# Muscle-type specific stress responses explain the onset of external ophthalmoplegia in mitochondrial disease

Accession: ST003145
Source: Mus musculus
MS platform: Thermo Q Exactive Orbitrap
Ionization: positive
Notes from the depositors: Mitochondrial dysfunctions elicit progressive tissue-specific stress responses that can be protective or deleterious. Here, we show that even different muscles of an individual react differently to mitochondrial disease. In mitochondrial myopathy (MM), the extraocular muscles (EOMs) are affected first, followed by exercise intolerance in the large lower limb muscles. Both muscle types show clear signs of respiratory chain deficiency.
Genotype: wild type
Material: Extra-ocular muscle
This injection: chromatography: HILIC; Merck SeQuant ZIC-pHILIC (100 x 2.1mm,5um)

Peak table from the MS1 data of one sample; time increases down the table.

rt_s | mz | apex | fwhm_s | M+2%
712 | 278.125 | 1.7e5 | 15 | -
712 | 123.117 | 1.2e5 | 23 | -
712 | 368.023 | 9.7e4 | 13 | -
713 | 106.086 | 1.6e6 | 21 | -
713 | 274.990 | 8.7e5 | 15 | -
713 | 313.936 | 2.0e5 | 13 | -
713 | 158.208 | 1.3e5 | 18 | -
713 | 219.098 | 1.3e5 | 12 | -
713 | 290.146 | 1.2e5 | 11 | -
713 | 180.087 | 1.0e5 | 12 | -
713 | 156.070 | 9.5e4 | 16 | -
714 | 335.074 | 7.3e5 | 12 | -
714 | 158.147 | 6.0e5 | 25 | -
714 | 245.074 | 2.5e5 | 12 | -
714 | 158.164 | 1.7e5 | 20 | -
714 | 118.082 | 1.2e5 | 11 | -
716 | 207.972 | 1.2e6 | 12 | -
716 | 61.040 | 5.9e5 | 21 | -
716 | 357.055 | 4.7e5 | 9 | -
716 | 247.965 | 3.8e5 | 9 | -
716 | 128.948 | 1.8e5 | 7 | -
717 | 262.151 | 3.9e5 | 14 | -
717 | 379.037 | 1.8e5 | 11 | -
717 | 203.956 | 1.8e5 | 12 | -
717 | 158.133 | 1.3e5 | 7 | -
717 | 162.087 | 1.1e5 | 13 | -
717 | 258.933 | 9.1e4 | 15 | -
717 | 145.050 | 9.0e4 | 7 | -
718 | 278.063 | 5.0e5 | 21 | -
718 | 156.138 | 2.4e5 | 34 | -
718 | 175.082 | 1.7e5 | 12 | -
718 | 289.162 | 1.4e5 | 13 | -
718 | 158.206 | 1.3e5 | 30 | -
718 | 348.964 | 1.1e5 | 21 | -
718 | 207.005 | 1.1e5 | 12 | -
718 | 265.008 | 9.2e4 | 11 | -
719 | 233.113 | 7.0e5 | 12 | -
719 | 216.087 | 2.4e5 | 11 | -
719 | 236.951 | 1.3e5 | 14 | -
720 | 106.972 | 1.4e6 | 13 | -
720 | 490.995 | 1.7e5 | 18 | -
721 | 512.977 | 1.3e5 | 9 | -
721 | 109.028 | 1.2e5 | 12 | -
721 | 357.122 | 9.4e4 | 16 | -
723 | 74.071 | 9.2e5 | 35 | -
723 | 110.071 | 5.1e5 | 34 | -
723 | 158.161 | 4.5e5 | 16 | -
723 | 447.067 | 3.5e5 | 11 | -
723 | 325.113 | 1.5e5 | 20 | -
723 | 469.049 | 1.3e5 | 14 | -
723 | 334.996 | 1.3e5 | 7 | -
723 | 131.118 | 1.3e5 | 20 | -
723 | 491.031 | 1.1e5 | 9 | -
723 | 280.960 | 1.1e5 | 13 | -
723 | 89.107 | 1.0e5 | 61 | -
723 | 210.998 | 9.7e4 | 13 | -
723 | 142.123 | 9.3e4 | 20 | -
724 | 527.158 | 1.6e6 | 21 | -
724 | 522.203 | 1.6e6 | 20 | -
724 | 240.967 | 1.2e6 | 13 | -
724 | 320.933 | 1.0e6 | 11 | -
724 | 306.939 | 7.7e5 | 13 | -
724 | 304.161 | 3.6e5 | 20 | -
724 | 418.910 | 2.4e5 | 9 | -
724 | 276.969 | 2.3e5 | 9 | -
724 | 144.102 | 1.4e5 | 9 | -
724 | 305.949 | 1.3e5 | 16 | -
724 | 276.155 | 1.3e5 | 11 | -
724 | 220.019 | 1.3e5 | 9 | -
724 | 390.921 | 1.1e5 | 14 | -
724 | 412.902 | 9.4e4 | 15 | -
725 | 298.951 | 9.9e5 | 11 | -
725 | 233.149 | 8.0e5 | 9 | -
725 | 342.915 | 6.0e5 | 11 | -
725 | 346.931 | 3.0e5 | 12 | -
725 | 440.892 | 2.0e5 | 11 | -
725 | 356.978 | 1.5e5 | 8 | -
725 | 364.897 | 1.3e5 | 8 | -
725 | 218.984 | 1.1e5 | 20 | -
726 | 462.873 | 9.8e4 | 13 | -
727 | 183.975 | 1.7e6 | 23 | -
727 | 240.925 | 1.2e6 | 18 | -
727 | 243.026 | 8.2e5 | 19 | -
727 | 402.977 | 3.5e5 | 14 | -
727 | 293.084 | 2.5e5 | 13 | -
727 | 313.029 | 2.4e5 | 11 | -
727 | 611.140 | 2.2e5 | 18 | -
727 | 346.027 | 2.1e5 | 13 | -
727 | 647.116 | 1.9e5 | 13 | -
727 | 144.952 | 1.7e5 | 19 | -
727 | 335.011 | 1.7e5 | 9 | -
727 | 220.925 | 1.2e5 | 21 | -
727 | 273.037 | 9.4e4 | 14 | -
727 | 225.016 | 9.3e4 | 19 | -
728 | 305.001 | 1.9e6 | 22 | -
728 | 105.042 | 1.5e6 | 50 | -
728 | 261.037 | 1.0e6 | 13 | -
728 | 61.040 | 6.7e5 | 55 | -
728 | 382.865 | 6.5e5 | 16 | -
728 | 326.983 | 6.1e5 | 23 | -
728 | 69.045 | 5.7e5 | 88 | -
728 | 128.948 | 4.3e5 | 23 | -
728 | 424.959 | 4.2e5 | 12 | -
728 | 528.161 | 3.8e5 | 18 | -
728 | 244.896 | 3.7e5 | 22 | -
728 | 232.140 | 3.5e5 | 18 | -
728 | 124.937 | 2.8e5 | 21 | -
728 | 157.074 | 2.2e5 | 42 | -
728 | 206.941 | 2.1e5 | 15 | -
728 | 426.829 | 1.6e5 | 19 | -
728 | 111.092 | 1.6e5 | 41 | -
728 | 95.060 | 1.5e5 | 26 | -
728 | 158.165 | 1.5e5 | 13 | -
728 | 347.897 | 1.3e5 | 21 | -
728 | 446.941 | 1.2e5 | 14 | -
728 | 238.898 | 1.2e5 | 20 | -
728 | 633.121 | 1.1e5 | 21 | -
728 | 426.897 | 1.1e5 | 13 | -
728 | 203.007 | 1.0e5 | 13 | -
728 | 217.950 | 9.8e4 | 9 | -
728 | 228.922 | 9.6e4 | 9 | -
728 | 524.207 | 9.3e4 | 20 | -
730 | 328.852 | 5.0e5 | 20 | -
730 | 205.957 | 3.3e5 | 27 | -
730 | 266.878 | 2.2e5 | 20 | -
730 | 368.871 | 2.1e5 | 19 | -
730 | 239.932 | 1.2e5 | 23 | -
730 | 514.853 | 1.0e5 | 21 | -
731 | 284.889 | 2.0e6 | 21 | -
731 | 346.863 | 3.2e5 | 18 | -
731 | 427.095 | 2.9e5 | 12 | -
731 | 452.853 | 2.4e5 | 19 | -
731 | 549.140 | 2.3e5 | 21 | -
731 | 360.883 | 1.9e5 | 15 | -
731 | 449.077 | 1.5e5 | 15 | -
731 | 584.088 | 1.4e5 | 11 | -
732 | 346.889 | 3.4e5 | 19 | -
732 | 390.853 | 2.1e5 | 20 | -
732 | 472.965 | 1.2e5 | 25 | -
733 | 404.847 | 3.8e5 | 18 | -
733 | 288.860 | 3.0e5 | 20 | -
733 | 164.937 | 1.5e5 | 22 | -
733 | 488.829 | 1.2e5 | 14 | -
734 | 306.871 | 1.6e6 | 21 | -
734 | 128.949 | 6.4e5 | 30 | -
734 | 174.149 | 3.9e5 | 22 | -
734 | 102.128 | 3.5e5 | 11 | -
734 | 58.065 | 3.1e5 | 11 | -
734 | 118.090 | 1.5e5 | 9 | -
734 | 368.845 | 1.5e5 | 19 | -
734 | 589.044 | 1.2e5 | 9 | -
734 | 350.834 | 1.1e5 | 18 | -
734 | 558.817 | 1.1e5 | 18 | -
734 | 141.139 | 9.5e4 | 61 | -
735 | 248.912 | 1.4e6 | 30 | -
735 | 416.877 | 4.9e5 | 26 | -
735 | 226.930 | 3.5e5 | 26 | -
735 | 200.041 | 2.2e5 | 65 | -
735 | 398.840 | 1.7e5 | 27 | -
735 | 166.934 | 1.7e5 | 28 | -
735 | 292.876 | 1.3e5 | 26 | -
735 | 128.914 | 1.3e5 | 14 | -
735 | 291.130 | 1.2e5 | 11 | -
735 | 482.822 | 1.1e5 | 27 | -
735 | 620.817 | 1.1e5 | 15 | -
737 | 332.894 | 6.5e5 | 25 | -
737 | 354.876 | 4.6e5 | 27 | -
737 | 128.960 | 3.5e5 | 27 | -
737 | 128.947 | 2.5e5 | 25 | -
737 | 536.835 | 1.6e5 | 18 | -
737 | 412.834 | 1.5e5 | 18 | -
737 | 252.993 | 1.5e5 | 13 | -
738 | 270.894 | 1.1e6 | 28 | -
738 | 310.913 | 6.5e5 | 29 | -
738 | 500.859 | 4.3e5 | 23 | -
738 | 584.841 | 2.5e5 | 27 | -
738 | 376.858 | 2.3e5 | 23 | -
738 | 474.835 | 1.4e5 | 21 | -
738 | 276.914 | 1.2e5 | 30 | -
738 | 606.822 | 9.2e4 | 23 | -
739 | 318.900 | 1.8e6 | 34 | -
739 | 212.936 | 1.5e6 | 36 | -
739 | 380.900 | 1.2e6 | 33 | -
739 | 128.949 | 6.4e5 | 16 | -
739 | 380.874 | 6.1e5 | 33 | -
739 | 128.957 | 5.3e5 | 6 | -
739 | 245.949 | 4.4e5 | 28 | -
739 | 139.123 | 4.4e5 | 136 | -
739 | 162.112 | 4.4e5 | 5 | -
739 | 147.998 | 3.9e5 | 47 | -
739 | 438.859 | 3.8e5 | 23 | -
739 | 310.887 | 3.5e5 | 21 | -
739 | 460.841 | 2.9e5 | 26 | -
739 | 562.859 | 2.7e5 | 23 | -
739 | 394.895 | 2.4e5 | 25 | -
739 | 522.841 | 2.3e5 | 19 | -
739 | 126.022 | 1.7e5 | 7 | -
739 | 164.923 | 1.7e5 | 27 | -
739 | 478.877 | 1.6e5 | 25 | -
739 | 668.823 | 1.6e5 | 16 | -
